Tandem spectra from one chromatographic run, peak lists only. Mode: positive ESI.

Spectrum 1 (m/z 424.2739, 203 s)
Product m/z  height
424.2741  100.0
110.0436  47.8
156.0541  38.4
378.2677  38.0
379.2708  8.9
380.2812  5.1
113.0694  4.4
112.0593  4.0
95.0307  3.8
225.0934  3.7
264.1321  3.4
130.0389  3.4
157.0576  3.3
85.0707  2.2
111.0472  2.0
363.2542  2.0
114.0659  1.9
263.1244  1.9
259.0702  1.8
422.3293  1.7
422.2591  1.6
123.0552  1.6
121.0747  1.5
406.2639  1.4
120.0550  1.3
381.2795  1.3
250.1395  1.3
95.0567  1.2
251.1882  1.2
293.1714  1.2
360.2522  1.2
241.0676  1.1
310.2291  1.1
212.0358  1.1
361.2404  1.1
235.1292  1.0

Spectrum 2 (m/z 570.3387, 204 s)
Product m/z  height
184.0533  100.0
104.0783  28.9
552.3272  14.5
570.3383  11.7
534.3166  9.9
412.2040  8.2
452.2344  5.8
185.0564  5.4
553.3339  4.5
86.0652  4.3
258.0948  4.2
516.3037  3.6
535.3129  3.3
124.9733  2.5
568.3262  2.5
413.2065  2.2
105.0823  2.0

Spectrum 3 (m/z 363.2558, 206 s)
Product m/z  height
363.2560  100.0
220.1402  11.1
219.1321  5.5
177.0815  3.9
191.1355  1.7
221.1434  1.5
347.2230  1.2
345.2464  0.7
317.1167  0.7
178.0873  0.6
203.1351  0.6
361.2383  0.5
273.1264  0.5
233.1490  0.5
232.1413  0.5

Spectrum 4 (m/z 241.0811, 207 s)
Product m/z  height
167.0390  100.0
140.0247  73.1
142.0410  55.6
196.0676  46.9
169.0541  44.1
168.0422  16.8
115.0270  11.9
143.0417  10.1
141.0285  9.4
156.0453  8.2
170.0573  7.6
197.0710  6.1
106.0376  5.3
159.0693  5.1
195.0702  5.0
119.0587  4.5
77.0043  3.6
132.0562  3.4
205.0553  3.3
177.0338  3.1
91.0231  2.9
178.0431  2.9
131.0241  2.8
179.0418  2.8
155.0369  2.5
147.0551  2.4
92.0190  2.3
128.0244  2.2
161.0350  2.2
194.0515  2.2
124.9960  2.2
130.0133  2.2
165.0493  2.2
221.0616  2.1
120.0176  2.1
119.0346  2.0

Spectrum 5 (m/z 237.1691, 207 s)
Product m/z  height
167.0385  100.0
140.0248  70.5
142.0404  45.4
196.0678  42.3
169.0550  39.4
177.0810  36.9
220.1396  32.4
105.0414  19.1
131.0237  15.9
177.0348  14.3
115.0263  12.0
235.1654  11.7
143.0345  11.3
221.1424  8.5
103.0249  8.1
165.0823  8.0
151.0896  7.9
205.1146  7.9
91.0254  7.7
119.0595  7.3
107.0584  6.6
107.0202  6.4
178.0894  6.2
124.9966  5.4
79.0219  5.4
155.0379  5.3
93.0388  5.2
156.0451  4.9
133.0383  4.9
161.0385  4.8
129.0443  4.8
203.0497  4.6
110.0545  4.6
133.0776  4.5
135.0907  4.4
159.0949  4.3

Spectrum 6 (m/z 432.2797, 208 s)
Product m/z  height
156.0540  100.0
110.0432  99.4
123.0286  16.4
432.2793  13.8
386.2744  8.7
111.0470  6.9
157.0579  6.6
414.2689  6.3
107.0570  4.0
83.0288  3.6
232.1419  3.5
214.1260  3.4
293.1735  3.0
93.0145  3.0
248.1233  2.9
130.0243  2.8
97.0712  2.7
387.2736  2.6
95.0303  2.5
148.0378  2.5
156.1158  2.5
109.0739  2.4
430.2731  2.2
105.0412  2.1
135.0915  2.0
151.0881  2.0

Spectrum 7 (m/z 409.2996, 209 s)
Product m/z  height
377.2351  100.0
407.2850  32.2
407.2016  30.5
378.2377  22.1
391.2525  20.8
235.1286  20.7
361.2409  20.6
240.1438  18.1
407.2430  15.5
267.1560  15.2
233.1456  14.4
263.1636  11.2
249.1446  9.8
392.2568  9.1
133.0739  9.0
159.0629  8.7
120.0549  7.9
389.2505  7.4
266.1562  6.9
185.0786  6.7
231.1350  6.7
290.1985  6.5
390.2599  6.4
105.0402  6.3
347.2186  6.3
349.2356  6.2
338.2218  6.2
291.1484  6.2
391.2197  6.0
389.1954  6.0
277.1462  5.9
136.0480  5.8
223.1255  5.7
251.1264  5.7
197.1091  5.7
406.2657  5.7

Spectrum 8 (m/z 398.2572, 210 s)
Product m/z  height
310.2262  100.0
281.1735  26.9
138.1030  26.0
290.1993  25.2
156.1154  21.8
311.2298  19.8
195.1663  17.5
322.2271  16.5
288.1831  12.4
208.1157  10.3
202.1249  9.9
306.1958  9.6
152.1206  8.7
396.2668  8.1
251.1615  7.8
398.2543  7.7
139.0876  6.8
292.2160  6.5
308.2092  5.5
272.1871  5.4
282.1753  5.2
309.2079  4.5
323.2307  4.5
190.1033  4.4
249.1447  4.1
312.2384  3.8
291.2026  3.5
150.1046  3.4
294.1947  3.4
307.1952  3.3
293.2001  3.0
254.1604  3.0
196.1700  2.9
111.0535  2.8
228.1428  2.6
260.1864  2.6

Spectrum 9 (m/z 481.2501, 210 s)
Product m/z  height
123.0288  100.0
163.1268  25.9
181.1382  21.4
156.0537  18.2
245.1583  13.3
341.1835  12.9
436.3094  10.5
124.0316  9.8
96.9993  9.1
227.1480  9.0
479.3176  8.2
110.0430  7.1
479.2798  7.1
478.2899  6.8
139.0873  6.5
121.0739  6.1
109.0737  6.0
437.3145  5.8
164.1308  5.8
479.2261  5.5
184.0543  5.5
97.0714  5.3
111.0518  5.1
213.0499  4.8
135.0912  4.7
125.0707  4.7
152.0343  4.7
136.0375  4.6
140.0450  4.0
149.1088  4.0
95.0580  3.7
109.0443  3.6
83.0549  3.6
253.1382  3.5
107.0587  3.4
137.0706  3.2

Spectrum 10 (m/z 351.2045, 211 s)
Product m/z  height
349.2393  100.0
220.1401  18.1
163.0634  8.9
285.1719  6.5
333.1941  6.3
351.2039  6.2
235.1288  6.1
292.1653  5.6
236.1365  5.6
349.1909  5.4
109.0727  4.9
315.1863  3.7
145.0773  3.2
187.0909  3.2
221.1404  3.2
287.1866  3.1
331.1802  3.0
349.1550  3.0
121.0744  2.6
159.0935  2.5
229.1042  2.5
133.0762  2.5
215.1228  2.4
227.1275  2.4
157.0786  2.3
203.0891  2.3
245.1373  2.3
269.1746  2.3
95.0573  2.3
231.1211  2.2
143.0600  2.2
331.2281  2.1
105.0419  2.1
173.1109  2.1
171.0953  2.1

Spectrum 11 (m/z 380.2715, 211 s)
Product m/z  height
380.2715  100.0
362.2600  35.5
360.2448  20.9
220.1397  17.2
182.1338  16.1
233.1474  11.8
361.2440  8.1
363.2636  7.7
206.1717  6.6
190.1390  5.8
278.1615  4.7
204.1560  4.2
247.1653  4.0
142.0982  3.7
219.1317  3.4
234.1533  3.0
221.1433  2.8
344.2484  2.6
121.0386  2.3
278.1992  2.3
251.1500  2.2
303.2317  2.2
183.1368  2.0
293.1996  1.9
276.1478  1.8
83.0546  1.7
177.0818  1.7
134.0717  1.6
120.0549  1.5
111.0520  1.5
191.1382  1.4
263.1247  1.3
331.2279  1.3
187.1283  1.3
148.0882  1.2
364.2646  1.2

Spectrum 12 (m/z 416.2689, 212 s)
Product m/z  height
269.1720  100.0
270.1754  17.2
113.0803  13.6
251.1594  12.0
181.1497  11.1
140.1187  10.7
295.1895  9.2
226.1274  8.6
156.1153  6.0
128.1172  5.5
209.1000  5.4
200.1093  5.3
182.1331  5.3
213.1777  4.6
208.1144  4.1
195.1666  4.1
142.0978  4.0
157.0625  3.8
83.0540  3.4
182.0988  3.3
214.1255  3.1
244.1438  2.8
139.0902  2.8
167.1335  2.7
97.0469  2.7
416.2644  2.5
252.1622  2.1
218.1332  2.1
138.1013  2.1

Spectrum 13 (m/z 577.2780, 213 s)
Product m/z  height
267.0507  100.0
137.9973  68.5
130.0248  38.2
293.1986  21.0
217.0646  16.3
249.0402  14.6
250.0233  14.4
120.9685  13.5
268.0538  11.5
199.0522  10.6
209.0997  7.8
186.0018  6.5
204.0129  6.3
269.0479  5.8
84.0135  5.0
294.2025  4.6
275.1889  4.6
163.0902  4.4
139.0000  3.8
148.0365  3.5
139.9950  3.3
218.0685  2.9
119.9845  2.8
154.0258  2.7
575.3106  2.5
265.0332  2.2
200.0521  2.2
149.0739  2.2
251.0279  2.1
88.0079  2.1
191.0872  2.1

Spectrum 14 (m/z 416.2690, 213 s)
Product m/z  height
269.1718  100.0
113.0797  15.8
270.1750  14.6
181.1491  14.3
251.1605  11.7
295.1889  9.4
140.1196  8.9
226.1276  5.8
156.1158  5.7
209.0979  5.6
213.1790  5.6
200.1090  5.3
128.1176  4.8
195.1664  4.5
97.0465  4.4
214.1257  3.7
402.2694  3.6
416.2687  3.5
244.1479  3.2
182.0972  2.8
157.0634  2.6
208.1153  2.5
71.0268  2.5
198.1301  2.4
293.1967  2.1
102.0621  2.1
252.1624  2.1

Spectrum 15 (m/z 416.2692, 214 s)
Product m/z  height
269.1723  100.0
113.0795  23.9
270.1765  16.7
251.1603  12.9
181.1497  11.2
226.1274  8.7
97.0460  8.5
200.1096  7.3
295.1889  7.3
209.1005  7.2
140.1191  6.6
128.1177  4.9
213.1780  4.9
244.1503  4.9
71.0270  4.3
402.2686  4.0
214.1261  4.0
182.0974  3.9
208.1148  3.9
156.1157  3.8
195.1671  3.5
416.2658  3.3
157.0638  3.3
111.0532  2.6
83.0539  2.4
167.1320  2.3
252.1625  2.3
196.1133  2.2
139.0915  2.2
96.0519  2.1
228.1420  2.1

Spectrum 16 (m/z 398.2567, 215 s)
Product m/z  height
310.2265  100.0
223.1640  29.3
253.1756  19.1
196.1148  17.7
311.2296  16.9
322.2271  16.8
378.2544  16.1
222.1687  12.7
396.2670  9.3
178.1020  9.1
210.1314  8.6
292.2148  6.9
226.1265  6.7
398.2593  6.1
120.0546  5.8
251.1970  4.9
224.1665  4.6
204.1571  3.4
162.0690  3.4
236.1861  3.2
379.2600  3.0
227.1956  3.0
323.2295  2.9
312.2341  2.8
197.1183  2.8
254.1779  2.7
360.2451  2.7
196.1495  2.4
208.1140  2.3
220.1516  2.1

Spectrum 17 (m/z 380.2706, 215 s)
Product m/z  height
380.2684  100.0
347.2234  92.2
232.1411  32.8
362.2601  32.1
264.1318  31.5
182.1339  26.8
360.2437  23.1
348.2282  22.2
163.0636  10.4
378.2723  9.8
233.1439  9.7
363.2651  8.7
278.1600  8.5
292.2145  8.3
293.1367  7.4
142.0983  7.3
203.1345  6.8
377.2735  5.9
361.2442  5.1
265.1371  4.8
119.0588  4.4
204.1547  4.3
183.1349  4.3
193.0773  4.1
251.1503  4.1
83.0539  3.8
189.0815  3.5
364.2709  3.5
121.0384  3.4
344.2505  3.2
349.2337  3.0
231.1324  2.8
145.0766  2.8
206.1716  2.8
159.0957  2.6
190.1393  2.6

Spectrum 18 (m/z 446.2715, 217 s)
Product m/z  height
446.2715  100.0
136.0369  31.7
132.0760  3.1
162.0537  2.7
151.0871  2.3
293.1992  2.2
137.0383  2.1
444.2550  1.9
156.0543  1.7
429.2428  1.4
443.2512  1.3
139.0884  1.3
110.0439  1.2
347.1983  1.1
133.0777  1.1
430.2616  1.1
163.0904  1.0
161.0799  1.0
159.0973  1.0
105.0415  0.9
165.1066  0.9
149.1088  0.9
155.0839  0.9
444.3121  0.8
95.0206  0.8
109.0715  0.8
123.0544  0.8
160.0730  0.8
93.0399  0.7
185.1103  0.7
167.0880  0.7
184.0502  0.7
153.0679  0.7
181.1012  0.7
213.1086  0.7
139.0492  0.6

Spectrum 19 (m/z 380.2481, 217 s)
Product m/z  height
292.2149  100.0
264.1329  53.0
182.1335  19.1
293.2176  18.0
263.1254  13.8
274.2019  11.1
163.0645  9.2
265.1364  9.1
378.2521  6.3
347.2234  5.9
266.1607  4.8
263.1612  4.4
362.2615  4.2
235.1273  3.7
191.1339  3.2
360.2434  3.0
361.2410  3.0
294.2217  3.0
275.2026  2.8
262.1632  2.5
190.1391  2.3
236.1462  2.2
164.1219  2.2
344.2490  2.2
183.1359  2.1

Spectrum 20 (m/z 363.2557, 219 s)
Product m/z  height
363.2558  100.0
220.1402  31.8
177.0816  10.9
221.1435  4.4
178.0848  1.6
191.1349  1.4
163.0649  1.3
205.1137  1.3
219.1330  1.3
361.2401  1.1
347.2234  0.9
306.1806  0.9

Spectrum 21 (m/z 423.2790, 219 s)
Product m/z  height
130.0250  100.0
277.2025  44.6
147.0530  44.5
129.0401  32.1
84.0135  25.3
156.0793  16.9
161.1102  11.5
102.0259  11.2
147.0934  10.7
421.2607  10.0
259.1908  9.7
231.1934  9.0
139.0510  9.0
83.0294  7.7
175.1272  7.5
278.2061  7.4
133.0749  6.6
131.0274  6.5
101.0425  6.5
93.0394  6.2
95.0558  6.1
119.0579  5.7
149.1096  5.4
241.1797  5.2
157.0791  5.1
165.1053  4.6
121.0748  4.5
105.0409  4.4
135.0918  4.2
148.0537  4.0
423.2759  3.9
123.0906  3.8
138.0678  3.7
107.0572  3.5
111.0534  3.5
391.2502  3.5

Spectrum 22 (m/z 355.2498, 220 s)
Product m/z  height
294.2299  100.0
140.1188  32.4
276.2197  27.4
177.1068  20.3
295.2333  17.6
137.0339  14.3
121.0741  10.8
323.0818  10.5
194.1348  10.3
217.1061  9.7
159.0936  9.2
304.1826  8.5
139.0862  8.4
109.0714  8.3
212.1478  8.3
151.0862  8.0
137.0712  7.4
277.2177  7.3
312.1413  7.2
149.1092  7.2
161.0852  7.2
125.0685  7.1
312.2378  7.1
154.0994  7.0
216.1393  7.0
280.0424  6.8
107.0579  6.4
157.0775  6.3
322.1887  6.2
353.1849  5.9
145.0776  5.8
120.0538  5.8
163.0899  5.8
93.0398  5.7
121.0394  5.6
136.0535  5.5

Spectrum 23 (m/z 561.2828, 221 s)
Product m/z  height
293.1988  100.0
209.0994  35.1
249.0388  21.8
242.1054  21.1
294.2021  20.9
163.0895  16.7
275.1877  13.7
130.0246  12.0
251.0535  11.7
149.0727  9.8
157.0634  8.7
95.0194  8.3
258.1382  7.4
199.0522  6.9
414.2229  6.4
267.0493  6.3
137.9972  6.0
191.0865  5.3
210.1026  5.1
122.0005  5.0
111.0528  5.0
277.2027  4.4
229.1785  3.9
217.0640  3.7
83.0538  3.6
169.0830  3.6
243.1101  3.2
121.0753  3.0
543.2716  2.9
257.1745  2.9
223.1145  2.7
175.0757  2.7
139.0513  2.7
250.0376  2.6
177.1072  2.5
145.0772  2.4

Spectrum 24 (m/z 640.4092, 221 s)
Product m/z  height
533.3927  100.0
640.4088  90.9
161.0854  60.4
534.3956  34.9
163.1008  32.9
162.0923  31.1
515.3823  28.2
182.0376  9.4
516.3867  9.0
622.3993  7.8
245.1870  7.7
165.1169  6.7
535.3987  6.3
531.3776  6.1
458.2619  6.0
164.1059  5.6
335.2485  4.7
175.1020  3.9
638.3892  3.8
367.2408  3.5
351.2428  3.1
277.2032  2.9
258.1934  2.8
623.3981  2.6
287.2367  2.4
148.0758  2.2
518.3708  2.2
532.3801  2.1
517.3860  2.1

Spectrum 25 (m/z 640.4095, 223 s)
Product m/z  height
533.3931  100.0
640.4088  73.9
161.0852  72.1
163.1006  45.0
162.0922  38.0
534.3959  36.1
515.3816  31.9
182.0374  11.5
516.3856  10.9
245.1857  9.7
531.3764  8.4
164.1072  7.8
535.3988  7.4
622.3981  7.1
165.1165  6.3
458.2617  5.6
175.1022  5.1
638.3924  4.7
335.2476  4.1
351.2456  3.7
277.2033  3.7
532.3809  3.4
258.1941  3.4
247.2004  3.1
518.3695  3.1
287.2350  2.7
367.2393  2.7
134.0718  2.5
623.4006  2.4
126.0060  2.1
148.0757  2.1
442.2670  2.1
470.3227  2.1

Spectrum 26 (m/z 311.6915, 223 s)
Product m/z  height
182.0373  100.0
161.0848  78.6
162.0916  36.0
163.1001  29.3
126.0055  23.4
164.0254  19.3
136.9752  18.5
250.1297  17.7
134.0707  17.5
165.0094  16.6
108.9772  13.0
175.0975  11.8
245.1872  11.3
242.1701  10.1
164.1050  9.4
183.0409  8.3
95.0563  7.6
107.9932  7.5
148.0767  7.4
249.1459  6.9
174.0926  6.4
147.0690  6.4
259.1302  5.8
153.0082  5.7
269.1759  5.5
151.0888  5.1
131.0595  4.9
109.0736  4.5
159.0937  4.3
268.1752  4.1
122.0691  4.1
257.1831  4.1
158.0765  4.0
145.0775  4.0
121.0774  3.8
233.1371  3.8

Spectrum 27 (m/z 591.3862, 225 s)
Product m/z  height
307.1762  100.0
307.1408  47.4
199.0523  26.2
293.2000  20.2
308.1795  19.7
289.1648  16.2
184.0527  14.2
265.0346  8.8
287.0432  8.3
267.0508  8.2
308.1458  7.1
137.9974  6.5
209.0986  5.0
130.0247  4.7
147.0196  4.4
213.0483  4.1
290.1670  3.9
200.0574  3.7
458.2710  3.5
294.2028  3.2
275.1874  3.0
309.1808  2.9
163.0925  2.8
309.1521  2.6
153.0426  2.4
589.3532  2.4
305.1265  2.3
325.1850  2.3

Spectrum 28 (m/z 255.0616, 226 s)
Product m/z  height
213.0482  100.0
185.0511  33.9
214.0516  12.2
186.0360  6.7

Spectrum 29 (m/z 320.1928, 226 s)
Product m/z  height
182.0371  100.0
161.0852  94.5
163.1006  74.8
162.0917  40.9
174.0947  24.0
126.0052  22.7
247.2013  21.6
164.0252  18.2
165.0086  17.8
134.0717  16.6
108.9770  15.1
175.1012  12.2
164.1067  11.4
136.9752  11.2
147.0682  11.1
129.0294  11.1
245.1862  10.9
151.0887  10.8
148.0760  10.4
293.1988  10.2
122.0698  9.0
201.1196  8.6
275.1865  8.5
205.1398  8.4
318.1818  6.7
277.2015  6.1
271.2023  5.8
183.0412  5.8
249.2081  5.8
187.1022  5.5
285.2192  5.4
222.1325  5.3
211.1055  4.8
159.0706  4.7
248.2049  4.7
157.0638  4.4

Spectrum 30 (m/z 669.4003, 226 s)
Product m/z  height
532.3853  100.0
164.1092  85.3
533.3889  36.7
639.4020  34.6
272.2107  31.4
443.2845  31.1
163.1009  30.0
162.0930  29.7
245.1861  28.1
568.3148  26.3
161.0850  21.0
307.1402  20.9
514.3734  19.6
461.2980  17.2
624.3760  14.8
640.4076  14.0
151.0891  13.1
621.3904  12.7
315.2326  12.0
285.2201  11.3
444.2922  11.3
499.3478  11.0
515.3764  10.5
165.1120  10.3
517.3643  9.9
550.3030  9.8
243.1715  8.9
271.2033  8.4
622.3952  8.1
174.0932  7.7
569.3177  7.6
606.3660  7.6
534.3922  7.5
553.2889  7.2
273.2148  7.1
383.2322  7.1

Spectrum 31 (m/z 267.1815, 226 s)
Product m/z  height
137.0359  100.0
95.0560  15.2
81.0387  14.0
109.0368  13.5
249.1712  13.1
138.0382  12.6
107.0576  11.7
119.0589  11.6
136.0377  9.5
125.0349  9.4
133.0740  7.4
93.0399  7.3
105.0423  6.0
91.0260  5.7
147.0934  5.7
197.1125  5.6
121.0749  5.3
111.0162  5.3
123.0525  5.3
163.0904  4.9
67.0211  4.8
147.0571  4.5
131.0599  4.5
135.0914  4.4
250.1752  4.3
185.1104  4.1
83.0541  4.0
143.0628  4.0
79.0224  3.9
175.1286  3.7
195.0968  3.6
164.0581  3.5
203.1245  3.4
145.0770  3.2
107.0193  3.2
135.0564  3.1

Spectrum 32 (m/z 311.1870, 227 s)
Product m/z  height
140.1189  100.0
141.1219  10.7
81.0383  8.4
177.0351  8.3
182.0370  6.5
161.0829  5.7
145.0049  5.3
121.0750  4.7
126.0052  4.4
147.0923  4.1
171.0928  4.0
151.0887  4.0
309.1890  4.0
123.0898  4.0
267.1612  4.0
175.0906  3.8
226.1430  3.8
145.0769  3.8
149.0743  3.8
291.1834  3.7
135.0913  3.7
275.1874  3.5
161.1111  3.2
193.1034  3.2
294.2287  3.1
162.0920  3.1
157.0781  3.1
109.0719  3.0
119.0585  3.0
111.0530  2.8
131.0609  2.8
159.0921  2.8
139.0499  2.7
147.0603  2.7
163.0894  2.6
133.0749  2.5

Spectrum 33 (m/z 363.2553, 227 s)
Product m/z  height
363.2557  100.0
219.1323  51.1
217.1523  16.9
361.2443  9.4
220.1352  8.2
234.1574  4.0
218.1560  2.8
273.2188  2.3
289.1418  2.0
360.2434  1.6
204.1440  1.4
334.2274  1.2
331.2275  1.1
231.1332  1.0

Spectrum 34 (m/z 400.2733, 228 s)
Product m/z  height
255.1917  100.0
241.1756  98.8
211.1621  66.8
239.1601  45.3
170.1328  41.6
186.1291  40.6
398.3185  36.9
198.1305  21.5
224.1474  21.0
353.2725  17.3
256.1958  15.8
242.1781  13.6
168.1171  12.6
184.1134  11.8
200.1450  10.8
240.1616  10.0
97.0475  9.2
156.1149  9.1
84.0497  8.6
180.1173  8.0
166.1012  7.8
212.1624  7.1
182.1351  6.8
112.0476  6.1
102.0626  6.0
310.2271  5.9
161.0835  5.9
225.1479  5.9
104.0790  5.5
170.0958  5.4
107.0569  5.2
110.0697  5.1
400.2713  5.1
398.2787  5.0
81.0385  5.0
206.1349  4.9

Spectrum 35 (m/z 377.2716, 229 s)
Product m/z  height
377.2718  100.0
204.1436  12.5
161.0851  2.4
205.1477  2.0
345.2436  1.3
347.2583  0.9
234.1563  0.8
278.1621  0.7
191.0981  0.7
162.0917  0.6
203.1356  0.6
315.0663  0.6
314.0821  0.6
217.1530  0.6
219.1311  0.6
231.1694  0.5
342.0765  0.5

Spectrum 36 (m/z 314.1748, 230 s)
Product m/z  height
189.0717  100.0
267.1715  87.3
145.0771  84.3
114.1010  76.0
182.0749  50.4
195.0986  47.5
131.0598  46.5
147.0929  44.7
95.0555  43.6
239.1502  42.3
171.0601  42.0
107.0578  41.1
209.1142  40.8
251.1644  38.8
105.0416  37.5
81.0381  35.9
109.0730  34.8
133.0768  32.5
236.1392  32.0
119.0584  31.2
143.0609  29.9
157.0782  28.6
121.0738  28.5
165.1052  28.1
181.0798  27.8
93.0386  27.1
297.1708  25.3
147.0608  23.2
226.1454  22.4
129.0428  22.1
183.0979  20.5
171.0955  20.4
237.1496  20.2
151.0877  19.8
157.0424  19.8
196.1036  19.7

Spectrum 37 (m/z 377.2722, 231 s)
Product m/z  height
377.2721  100.0
359.2604  27.9
320.1996  13.5
375.2559  9.0
360.2616  7.7
249.1464  6.3
191.0985  5.8
289.1765  4.9
135.0675  3.9
375.2034  3.4
204.1431  3.0
361.2495  2.5
285.1724  2.3
369.1889  2.0
205.1145  2.0
321.2018  1.9
107.0587  1.8
375.1709  1.8
345.1560  1.5
161.0831  1.5
105.0410  1.5
332.2326  1.4
109.0727  1.4
95.0551  1.4
273.2201  1.4
287.1639  1.3
125.0726  1.3
250.1501  1.3
171.0985  1.2
275.1653  1.1
319.1888  1.1
229.1545  1.1
133.0790  1.1
135.0929  1.1
145.0761  1.1
343.2227  1.1

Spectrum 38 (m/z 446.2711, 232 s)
Product m/z  height
136.0371  100.0
446.2712  39.5
139.0876  8.0
137.0390  7.5
428.2612  7.0
157.0634  6.5
111.0530  6.1
83.0544  5.0
139.0511  2.9
175.0752  2.6
86.0654  2.4
429.2492  2.3
444.2590  2.0

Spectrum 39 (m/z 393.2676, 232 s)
Product m/z  height
393.2678  100.0
361.2396  67.4
231.1328  39.6
229.1537  17.8
362.2449  16.6
304.2162  13.4
263.1251  9.4
232.1370  9.4
263.1603  8.9
286.2025  6.5
307.1549  5.7
345.2426  5.5
391.2097  4.1
203.1366  3.9
230.1590  3.8
261.1842  3.7
246.1583  3.2
305.2178  3.1
391.2550  3.1
278.1495  2.9
217.1525  2.8
247.1653  2.5
391.1623  2.0
177.0792  2.0
331.2307  1.9
109.0725  1.8
287.2050  1.8
291.1566  1.6
264.1319  1.6
277.2060  1.6
308.1567  1.6
346.2469  1.6
375.2918  1.6
293.1719  1.5
329.2137  1.5
201.0452  1.5

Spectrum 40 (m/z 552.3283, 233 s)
Product m/z  height
184.0533  100.0
104.0784  20.2
552.3283  12.0
185.0567  6.0
534.3165  5.1
86.0656  3.5
124.9743  3.5
452.2372  2.5
258.0962  2.0

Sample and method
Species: Agaricus subrutilescens
Mass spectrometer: impact HD
Setting: wild collected, mushroom festival, rural
Material: mushroom fruiting body tissue
Extract: methanol
Dataset: Mount Pisgah Mushrooms 2019 Samples
